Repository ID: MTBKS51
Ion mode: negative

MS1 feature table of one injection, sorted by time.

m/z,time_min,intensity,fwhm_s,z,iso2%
127.050,1.33,7.9e0,5,-,-
261.068,1.33,6.1e0,6,-,-
390.052,1.34,1.5e1,4,-,-
274.104,1.34,6.1e0,4,-,-
618.947,1.35,9.9e0,6,-,-
145.015,1.37,8.1e0,6,-,-
611.138,1.39,1.3e1,4,-,-
103.921,1.39,9.0e0,7,-,-
456.942,1.40,1.9e1,6,-,-
102.946,1.40,1.0e1,3,-,-
171.072,1.40,3.0e0,4,-,-
361.993,1.41,2.6e1,4,-,-
802.000,1.42,1.2e1,5,-,-
397.951,1.42,1.1e1,5,-,-
675.075,1.42,1.1e1,4,-,-
532.980,1.42,9.1e0,4,-,-
116.014,1.42,5.1e0,8,-,-
396.930,1.42,4.1e0,4,-,-
345.035,1.43,3.2e1,4,-,-
273.089,1.44,3.6e1,4,-,-
183.015,1.44,1.6e1,10,-,-
237.051,1.44,4.1e0,5,-,-
230.953,1.45,3.0e1,7,-,-
145.055,1.45,9.1e0,7,-,-
457.956,1.45,3.1e1,11,-,-
441.990,1.45,2.8e1,5,-,-
664.072,1.45,1.9e1,5,-,-
135.057,1.45,1.6e1,6,-,-
310.047,1.45,1.5e1,6,-,-
840.949,1.45,9.1e0,6,-,-
102.950,1.45,8.1e0,6,-,-
102.052,1.45,5.1e0,5,-,-
314.995,1.46,3.0e1,4,-,-
802.989,1.46,1.7e1,5,-,-
167.082,1.46,8.1e0,3,-,-
689.057,1.47,2.6e1,4,-,-
430.949,1.47,1.0e1,4,-,-
494.896,1.47,9.1e0,7,-,-
604.038,1.47,7.1e0,4,-,-
115.003,1.47,6.1e0,6,-,-
